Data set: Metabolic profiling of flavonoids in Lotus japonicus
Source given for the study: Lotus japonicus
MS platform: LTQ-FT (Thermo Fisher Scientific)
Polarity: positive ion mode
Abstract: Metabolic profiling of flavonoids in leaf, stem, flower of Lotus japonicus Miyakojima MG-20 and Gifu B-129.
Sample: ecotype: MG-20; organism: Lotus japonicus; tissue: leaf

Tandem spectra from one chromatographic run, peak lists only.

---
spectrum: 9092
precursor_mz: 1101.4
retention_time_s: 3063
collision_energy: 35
mass_to_charge: [339.3,485.3,486.3,504.3,598.3,607.3,632.4,647.4,648.3,665.3,666.4,834.4,891.7,892.5,1043.3,1044.4,1083.5,1084.6]
rel: [6,11,10,5,4,11,5,15,4,100,31,5,7,9,37,15,17,11]

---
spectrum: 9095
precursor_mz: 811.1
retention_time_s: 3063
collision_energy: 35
mass_to_charge: [308.2,438.1,538.4,665.9,680.1,681.1,722.7,727.7,728.7,736.6,737.6,787.9,788.9,793.1,793.8,794.5,801.7,802.4]
rel: [4,3,2,9,42,15,11,5,3,100,16,18,7,3,4,3,9,2]

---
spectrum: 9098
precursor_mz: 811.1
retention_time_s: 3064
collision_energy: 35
mass_to_charge: [439.1,665.8,666.5,680.0,680.9,681.9,722.6,723.7,727.5,736.6,737.6,788.1,789.0,792.9,793.7,794.5,801.8,802.6]
rel: [3,4,3,48,8,4,13,3,4,100,25,24,4,4,7,3,4,3]

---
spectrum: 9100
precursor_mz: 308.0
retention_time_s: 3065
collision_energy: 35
mass_to_charge: [175.1,180.1,202.0,203.0,208.1,209.0,216.1,223.0,238.1,244.1,245.1,265.9,267.0,280.1,281.0]
rel: [13,4,38,2,7,9,3,4,3,100,26,65,13,100,11]

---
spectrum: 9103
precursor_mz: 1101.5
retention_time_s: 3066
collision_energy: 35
mass_to_charge: [339.2,485.3,486.2,607.3,632.3,647.4,648.4,665.3,666.3,745.4,834.4,859.3,891.5,892.4,1043.4,1044.4,1083.5,1084.6]
rel: [4,12,10,10,5,24,7,100,21,4,4,4,5,12,36,5,21,9]

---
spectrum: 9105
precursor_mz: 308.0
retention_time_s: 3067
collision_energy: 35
mass_to_charge: [175.0,180.0,202.1,208.0,209.2,223.0,237.9,244.1,245.1,246.1,265.9,266.9,268.0,280.0,281.1]
rel: [11,2,32,7,10,3,3,100,22,4,70,8,3,96,11]

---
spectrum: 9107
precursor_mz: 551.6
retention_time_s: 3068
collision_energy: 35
mass_to_charge: [183.2,185.2,210.3,211.2,243.0,324.2,325.2,389.7,390.4,412.3,438.3,439.5,446.5,486.2,494.4,495.1,500.0,542.3]
rel: [3,5,10,3,3,100,14,3,3,4,17,3,3,3,3,25,4,9]

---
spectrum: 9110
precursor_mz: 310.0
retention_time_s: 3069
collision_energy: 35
mass_to_charge: [177.1,197.1,202.0,204.0,208.2,209.1,210.1,211.1,244.0,245.0,246.1,247.1,267.0,267.9,268.9,281.0,282.0,283.0]
rel: [10,6,12,25,7,6,6,5,34,26,74,18,8,74,11,11,100,13]

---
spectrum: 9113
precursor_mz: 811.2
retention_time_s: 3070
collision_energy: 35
mass_to_charge: [308.2,437.9,439.3,456.2,666.2,672.1,680.1,680.9,722.7,728.0,729.0,736.5,737.3,788.1,789.0,792.8,793.8,801.8]
rel: [3,5,3,5,7,3,43,8,10,4,3,100,29,15,7,3,2,6]

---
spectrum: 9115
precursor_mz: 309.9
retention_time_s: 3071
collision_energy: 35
mass_to_charge: [175.1,176.9,202.0,204.0,208.0,209.1,244.0,245.1,246.0,247.1,265.8,267.0,268.0,269.0,280.1,281.1,282.0,283.1]
rel: [10,8,25,23,7,11,70,21,63,23,14,6,57,7,34,19,100,11]

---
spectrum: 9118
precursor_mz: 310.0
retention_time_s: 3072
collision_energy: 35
mass_to_charge: [175.1,177.1,197.0,202.0,203.0,204.0,209.1,210.1,244.1,245.1,246.1,247.1,267.2,268.0,269.0,281.0,282.0,283.1]
rel: [4,8,4,11,4,22,8,5,30,18,65,18,11,63,6,13,100,11]

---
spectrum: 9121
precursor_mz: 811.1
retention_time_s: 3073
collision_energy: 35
mass_to_charge: [438.1,456.3,626.4,666.2,680.0,680.9,681.6,722.6,723.4,728.0,736.4,737.1,787.9,788.6,789.7,793.1,794.1,801.7]
rel: [7,4,3,14,64,12,4,18,6,4,93,100,20,20,5,8,7,6]

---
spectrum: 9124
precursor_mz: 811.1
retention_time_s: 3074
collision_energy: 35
mass_to_charge: [308.2,438.0,666.0,679.9,680.6,681.6,722.7,723.7,727.8,728.5,736.4,737.0,738.0,787.9,788.7,793.2,794.1,801.7]
rel: [5,8,18,44,44,6,17,3,7,5,97,100,6,18,19,7,10,14]

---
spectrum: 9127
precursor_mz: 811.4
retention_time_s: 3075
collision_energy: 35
mass_to_charge: [308.2,437.9,439.2,666.0,671.2,679.8,680.5,681.4,722.5,723.4,736.6,737.5,738.4,788.0,788.8,792.7,793.6,801.7]
rel: [2,3,2,9,3,19,23,3,8,4,100,17,2,23,3,4,6,7]

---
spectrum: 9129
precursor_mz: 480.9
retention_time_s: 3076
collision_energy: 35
mass_to_charge: [438.0,439.2,440.0,441.0,455.7,456.7,457.6,458.7]
rel: [35,19,100,20,6,5,17,2]

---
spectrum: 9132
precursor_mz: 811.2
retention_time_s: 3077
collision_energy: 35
mass_to_charge: [308.3,438.0,665.8,666.5,680.0,681.0,722.6,723.5,728.1,736.6,737.4,738.1,788.2,789.1,793.5,801.7]
rel: [2,7,6,7,47,12,12,4,5,100,18,6,16,4,7,7]

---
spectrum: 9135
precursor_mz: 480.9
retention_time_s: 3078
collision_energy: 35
mass_to_charge: [438.0,439.0,440.0,441.1,456.8,457.7]
rel: [10,13,100,17,6,14]

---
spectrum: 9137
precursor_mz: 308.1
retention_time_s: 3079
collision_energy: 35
mass_to_charge: [175.0,180.1,202.0,208.0,209.1,216.1,223.1,237.9,240.1,244.0,245.0,246.0,265.9,266.9,267.9,280.0,281.1,282.2]
rel: [10,4,36,7,12,3,3,5,2,98,28,6,66,13,3,100,13,6]

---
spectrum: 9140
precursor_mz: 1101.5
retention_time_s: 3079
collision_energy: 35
mass_to_charge: [339.4,485.3,486.3,504.3,607.3,632.3,647.3,648.5,665.3,666.3,745.3,834.4,891.4,892.4,1043.4,1044.4,1083.5,1084.7]
rel: [5,12,10,5,9,5,21,5,100,18,4,5,6,13,40,4,24,10]

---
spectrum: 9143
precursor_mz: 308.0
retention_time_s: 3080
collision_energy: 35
mass_to_charge: [175.0,180.1,202.0,202.9,208.0,209.0,216.0,223.1,244.0,245.1,246.1,265.9,266.9,280.0,281.1]
rel: [11,3,33,4,10,11,4,3,96,26,2,66,16,100,12]

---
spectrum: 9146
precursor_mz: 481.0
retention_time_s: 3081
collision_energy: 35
mass_to_charge: [438.1,439.2,440.0,441.1,456.7,457.5,458.7]
rel: [3,15,100,15,3,16,3]

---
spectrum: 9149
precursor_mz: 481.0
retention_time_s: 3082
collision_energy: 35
mass_to_charge: [438.0,439.0,439.9,441.0,456.4,457.6,458.7]
rel: [3,12,100,17,4,20,3]

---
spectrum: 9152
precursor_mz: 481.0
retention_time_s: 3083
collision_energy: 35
mass_to_charge: [438.0,439.0,440.0,441.0,456.8,457.6]
rel: [10,12,100,16,6,12]

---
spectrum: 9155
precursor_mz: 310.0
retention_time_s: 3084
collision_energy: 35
mass_to_charge: [177.0,202.0,203.2,204.0,208.1,209.1,210.1,211.1,244.0,245.1,246.1,247.1,267.1,268.0,269.0,281.2,282.0,283.0]
rel: [6,13,4,20,5,8,5,5,30,20,67,17,10,62,8,16,100,10]

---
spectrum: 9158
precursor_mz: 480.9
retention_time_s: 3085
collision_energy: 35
mass_to_charge: [438.1,439.1,440.0,441.0,455.6,457.4,458.8]
rel: [45,12,100,15,6,17,2]

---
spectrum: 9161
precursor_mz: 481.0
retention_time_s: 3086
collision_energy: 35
mass_to_charge: [438.1,439.0,440.0,441.0,456.6,457.5]
rel: [6,13,100,17,4,17]

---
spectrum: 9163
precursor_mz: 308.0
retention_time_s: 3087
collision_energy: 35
mass_to_charge: [175.0,180.0,202.0,203.1,208.1,209.2,216.1,223.0,238.0,244.1,245.1,265.9,266.9,280.0,281.0]
rel: [11,3,31,4,9,12,3,3,4,100,28,69,14,96,11]

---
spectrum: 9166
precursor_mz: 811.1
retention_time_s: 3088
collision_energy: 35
mass_to_charge: [308.1,438.0,665.8,666.4,680.1,681.0,681.7,722.6,723.6,727.6,736.3,737.0,738.0,788.1,789.2,793.1,794.1,801.8]
rel: [4,6,14,9,66,14,5,21,6,5,100,89,8,27,6,13,9,11]

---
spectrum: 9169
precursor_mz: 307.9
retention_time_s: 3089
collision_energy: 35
mass_to_charge: [175.1,180.1,202.0,203.1,208.1,209.2,216.0,222.9,238.0,244.0,245.1,265.9,266.9,280.0,281.1]
rel: [9,4,32,3,7,9,3,2,4,99,25,67,12,100,11]

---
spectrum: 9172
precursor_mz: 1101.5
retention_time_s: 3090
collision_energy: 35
mass_to_charge: [339.3,485.3,486.3,504.3,607.3,632.3,647.3,648.4,665.3,666.3,834.3,859.5,891.5,892.3,1043.4,1044.4,1083.6,1084.6]
rel: [4,12,9,4,8,4,19,5,100,19,5,3,6,13,35,5,23,8]

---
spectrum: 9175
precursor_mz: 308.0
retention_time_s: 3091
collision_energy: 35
mass_to_charge: [175.1,180.1,202.1,203.0,208.1,209.1,223.0,238.1,244.0,245.0,265.9,266.8,280.0,281.0]
rel: [11,4,34,3,7,12,2,5,100,28,71,16,97,12]

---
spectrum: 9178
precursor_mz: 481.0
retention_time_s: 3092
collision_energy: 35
mass_to_charge: [438.1,439.4,440.1,441.0,455.6,457.4]
rel: [54,19,100,12,8,16]

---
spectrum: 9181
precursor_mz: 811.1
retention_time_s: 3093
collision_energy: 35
mass_to_charge: [308.3,438.0,456.2,666.0,666.8,680.0,681.0,722.6,723.6,727.9,736.5,737.5,764.8,788.0,789.1,792.8,793.6,801.8]
rel: [3,10,4,9,4,39,11,10,3,5,100,20,2,21,5,5,7,7]

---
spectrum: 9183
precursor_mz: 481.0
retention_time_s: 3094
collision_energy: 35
mass_to_charge: [438.0,439.0,440.0,441.1,456.8,457.6]
rel: [9,11,100,15,3,15]

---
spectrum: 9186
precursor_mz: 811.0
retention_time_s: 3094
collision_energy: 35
mass_to_charge: [308.3,456.3,665.9,666.5,680.2,681.1,722.7,723.7,727.7,728.5,736.6,737.5,788.2,789.1,792.8,793.4,794.0,801.7]
rel: [3,2,7,7,46,10,11,3,5,2,100,19,19,4,3,4,5,5]

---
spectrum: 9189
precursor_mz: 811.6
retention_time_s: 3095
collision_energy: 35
mass_to_charge: [308.3,438.0,456.4,666.2,679.8,680.5,681.5,722.3,723.0,727.8,736.6,737.5,738.5,787.8,788.6,793.2,794.1,801.9]
rel: [2,3,2,9,20,22,3,5,9,4,100,19,2,9,12,6,4,13]

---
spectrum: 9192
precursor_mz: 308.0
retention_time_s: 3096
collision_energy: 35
mass_to_charge: [174.9,180.1,202.0,202.9,208.1,209.1,216.1,222.9,238.1,244.0,245.0,265.9,266.9,280.0,281.1]
rel: [9,3,34,2,7,11,3,2,3,100,22,69,14,96,12]

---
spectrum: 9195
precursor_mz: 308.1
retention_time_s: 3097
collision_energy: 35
mass_to_charge: [175.0,180.0,202.0,203.1,208.1,209.1,216.2,238.1,244.0,245.1,246.1,265.9,266.9,280.0,281.1,282.1]
rel: [10,5,33,3,8,13,2,5,95,28,3,61,16,100,13,2]

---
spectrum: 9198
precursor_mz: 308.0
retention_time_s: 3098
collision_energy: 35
mass_to_charge: [175.0,180.0,202.0,203.1,208.1,209.1,216.1,223.1,238.1,244.1,245.1,246.2,265.9,266.9,280.0,281.0]
rel: [11,4,33,3,8,12,3,3,4,93,25,2,58,7,100,10]

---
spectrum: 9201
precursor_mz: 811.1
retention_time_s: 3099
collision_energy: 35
mass_to_charge: [308.4,666.3,667.2,680.0,680.7,722.5,723.2,727.8,728.8,736.2,736.8,787.9,788.7,793.3,794.1]
rel: [2,10,3,25,25,6,6,4,2,7,100,8,10,5,3]

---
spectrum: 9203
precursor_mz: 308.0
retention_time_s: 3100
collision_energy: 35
mass_to_charge: [174.9,180.1,202.0,203.1,208.0,209.1,216.0,223.0,237.9,244.1,245.1,265.9,266.9,280.0,281.0]
rel: [10,5,35,4,9,14,2,3,4,99,25,74,13,100,14]

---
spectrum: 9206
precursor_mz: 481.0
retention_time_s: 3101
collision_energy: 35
mass_to_charge: [439.2,440.0,441.1,456.9,457.6]
rel: [20,100,18,5,15]

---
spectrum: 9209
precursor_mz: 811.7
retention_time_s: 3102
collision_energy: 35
mass_to_charge: [438.0,456.3,666.0,666.9,679.8,680.5,722.6,723.5,727.7,736.6,737.5,787.8,788.5,789.5,793.0,793.9,801.5,802.1]
rel: [4,2,8,2,23,23,7,5,4,100,19,10,12,2,5,8,2,15]

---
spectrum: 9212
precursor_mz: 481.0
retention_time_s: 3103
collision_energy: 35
mass_to_charge: [438.0,439.0,440.0,441.0,455.6,456.7,457.6,458.6]
rel: [42,11,100,14,6,4,12,2]

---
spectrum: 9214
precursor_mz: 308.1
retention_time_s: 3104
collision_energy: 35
mass_to_charge: [175.0,180.0,202.0,208.1,209.0,210.0,216.1,223.1,238.0,244.1,245.2,246.2,265.9,266.9,267.9,280.0,281.0,282.1]
rel: [17,6,41,6,14,2,3,3,2,99,26,5,71,19,4,100,16,9]

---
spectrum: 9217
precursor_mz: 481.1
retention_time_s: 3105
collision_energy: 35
mass_to_charge: [438.1,439.2,440.0,441.1,456.5,457.5]
rel: [2,19,100,15,5,15]

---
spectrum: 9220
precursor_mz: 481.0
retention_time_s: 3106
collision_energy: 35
mass_to_charge: [437.9,439.0,440.0,441.1,456.6,457.5,458.6]
rel: [3,13,100,18,4,15,2]

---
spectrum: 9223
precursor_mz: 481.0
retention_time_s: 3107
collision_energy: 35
mass_to_charge: [439.1,440.0,441.0,457.4,458.7]
rel: [16,100,17,17,2]

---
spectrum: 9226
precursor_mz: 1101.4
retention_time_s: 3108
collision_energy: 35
mass_to_charge: [339.2,485.3,486.3,504.3,514.3,607.4,632.2,647.3,648.5,665.3,666.4,834.4,891.4,892.3,1043.4,1044.6,1083.5,1084.6]
rel: [6,13,8,5,4,10,5,19,6,100,20,4,4,15,41,4,23,7]

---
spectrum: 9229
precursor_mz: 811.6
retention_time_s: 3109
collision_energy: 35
mass_to_charge: [308.2,438.1,666.0,667.1,680.1,681.1,722.6,723.4,727.8,728.5,736.4,737.0,738.0,788.1,789.0,793.3,794.0,801.8]
rel: [5,5,13,5,53,11,12,7,6,5,100,84,13,17,6,9,5,16]

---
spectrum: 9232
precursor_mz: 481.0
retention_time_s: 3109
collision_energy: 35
mass_to_charge: [438.0,439.0,440.0,441.0,456.7,457.5]
rel: [4,12,100,16,4,14]

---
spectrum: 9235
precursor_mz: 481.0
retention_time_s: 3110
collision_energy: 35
mass_to_charge: [438.1,438.9,440.0,441.0,455.5,456.7,457.6]
rel: [48,12,100,14,8,3,15]

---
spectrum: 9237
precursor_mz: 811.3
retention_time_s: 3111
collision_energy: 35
mass_to_charge: [308.3,438.1,665.8,666.5,680.1,681.1,722.4,723.1,727.8,728.6,736.6,737.5,738.5,788.1,789.2,793.1,794.0,801.8]
rel: [3,8,6,8,47,11,7,6,5,2,100,21,3,20,6,7,4,9]

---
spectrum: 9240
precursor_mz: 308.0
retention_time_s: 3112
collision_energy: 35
mass_to_charge: [174.9,180.0,202.0,203.0,208.0,209.1,216.1,223.0,238.0,244.0,245.0,265.9,266.9,280.0,281.1]
rel: [11,6,35,3,7,11,3,2,4,100,26,69,15,100,12]

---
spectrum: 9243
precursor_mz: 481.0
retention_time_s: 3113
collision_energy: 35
mass_to_charge: [439.2,440.0,441.0,456.9,457.6,458.6]
rel: [19,100,18,5,14,2]

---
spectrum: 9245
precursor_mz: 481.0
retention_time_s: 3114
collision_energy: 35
mass_to_charge: [438.1,439.1,440.0,441.0,457.4]
rel: [10,12,100,16,18]

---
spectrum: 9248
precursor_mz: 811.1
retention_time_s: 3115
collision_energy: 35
mass_to_charge: [308.3,438.0,456.1,555.3,665.8,666.5,680.1,681.1,722.6,727.8,736.4,737.0,738.1,788.1,789.0,792.8,793.6,801.7]
rel: [4,8,4,4,10,11,67,16,20,7,100,93,11,26,9,4,11,8]

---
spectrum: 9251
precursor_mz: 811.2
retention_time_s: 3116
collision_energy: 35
mass_to_charge: [438.0,456.1,666.1,679.8,680.5,681.5,722.4,723.0,727.8,728.6,736.6,737.5,788.1,789.1,792.8,793.4,794.1,801.8]
rel: [6,3,9,20,25,4,6,7,4,3,100,20,19,4,3,5,3,7]

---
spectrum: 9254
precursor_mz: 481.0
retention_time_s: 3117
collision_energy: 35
mass_to_charge: [438.0,439.2,440.0,441.0,456.9,457.6,458.6]
rel: [9,16,100,16,7,11,3]

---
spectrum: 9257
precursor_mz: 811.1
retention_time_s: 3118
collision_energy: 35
mass_to_charge: [438.1,456.1,538.3,665.8,666.5,680.0,681.0,722.7,728.2,736.6,737.5,788.4,789.5,792.6,793.4,794.1,795.0,801.9]
rel: [7,4,2,6,10,41,18,11,4,100,23,18,3,4,5,2,3,5]

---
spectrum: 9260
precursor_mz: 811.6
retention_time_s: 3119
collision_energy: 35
mass_to_charge: [438.0,456.3,555.4,666.1,666.9,679.8,680.5,681.6,722.3,723.0,727.8,736.6,737.5,788.1,789.0,793.6,801.4,802.0]
rel: [9,3,2,6,3,25,25,4,7,6,3,100,24,20,5,8,3,13]

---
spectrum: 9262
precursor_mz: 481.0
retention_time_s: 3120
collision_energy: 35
mass_to_charge: [438.1,439.3,440.1,441.1,456.8,457.6]
rel: [9,19,100,15,6,13]

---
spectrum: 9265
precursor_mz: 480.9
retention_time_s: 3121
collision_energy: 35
mass_to_charge: [438.0,439.0,440.0,441.0,455.6,457.5]
rel: [49,11,100,15,7,17]

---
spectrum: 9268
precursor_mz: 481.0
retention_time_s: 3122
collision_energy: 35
mass_to_charge: [439.2,440.0,441.0,456.7,457.5,458.5]
rel: [20,100,18,5,15,2]

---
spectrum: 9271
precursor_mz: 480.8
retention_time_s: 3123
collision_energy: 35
mass_to_charge: [438.1,439.4,440.0,441.0,455.6,457.4,458.5]
rel: [77,26,100,13,11,20,2]

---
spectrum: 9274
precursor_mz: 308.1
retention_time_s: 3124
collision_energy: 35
mass_to_charge: [175.0,180.0,202.0,203.1,208.0,209.1,216.1,223.1,238.0,244.1,245.0,246.2,265.9,266.9,268.1,280.0,281.0,282.1]
rel: [11,3,36,3,9,12,2,3,3,97,28,3,73,15,2,100,10,3]

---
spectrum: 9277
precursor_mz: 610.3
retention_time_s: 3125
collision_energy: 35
mass_to_charge: [195.1,236.1,336.3,348.3,365.3,366.3,368.2,369.1,397.2,398.2,399.3,434.2,436.2,448.2,449.2,450.3,577.3,578.3]
rel: [14,8,3,3,11,3,12,3,100,27,3,4,12,100,25,3,23,8]

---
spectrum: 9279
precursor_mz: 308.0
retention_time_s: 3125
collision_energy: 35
mass_to_charge: [175.1,180.1,202.0,203.1,208.1,209.1,210.0,216.0,222.9,244.0,245.1,246.1,265.9,266.9,267.9,280.1,281.1,282.1]
rel: [11,4,32,4,10,14,2,3,4,100,27,4,76,18,2,96,11,3]

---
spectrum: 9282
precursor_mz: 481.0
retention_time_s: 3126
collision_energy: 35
mass_to_charge: [439.0,439.9,441.0,456.3,456.9,457.5]
rel: [13,100,18,2,2,19]

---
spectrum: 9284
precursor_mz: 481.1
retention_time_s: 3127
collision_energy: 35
mass_to_charge: [438.0,439.2,440.0,441.1,456.2,456.9,457.6,458.5]
rel: [6,17,100,16,2,3,14,2]

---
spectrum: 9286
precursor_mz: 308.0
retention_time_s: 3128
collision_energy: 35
mass_to_charge: [175.1,180.1,202.0,203.1,208.2,209.2,216.1,223.0,238.1,244.1,245.1,265.9,266.9,280.0,281.0]
rel: [10,4,33,3,8,12,2,2,4,100,25,61,7,98,11]

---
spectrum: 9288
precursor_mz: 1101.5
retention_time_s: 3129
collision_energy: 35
mass_to_charge: [485.5,486.2,505.2,514.3,536.5,579.4,607.4,647.3,664.6,665.4,666.4,834.2,841.9,892.5,1043.4,1044.3,1083.6,1084.6]
rel: [12,10,7,8,8,10,12,26,15,100,8,13,10,26,35,18,17,22]

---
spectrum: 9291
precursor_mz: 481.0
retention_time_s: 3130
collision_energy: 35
mass_to_charge: [438.0,439.1,440.0,441.0,455.5,456.6,457.5,458.7]
rel: [16,12,100,16,3,4,14,2]

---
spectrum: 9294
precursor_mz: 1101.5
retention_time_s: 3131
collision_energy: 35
mass_to_charge: [339.3,485.3,486.3,504.3,607.3,632.3,647.3,648.3,665.3,666.3,745.3,891.4,892.3,988.4,1043.4,1044.4,1083.6,1084.7]
rel: [5,13,9,4,10,4,23,4,100,13,4,5,14,3,35,4,22,9]
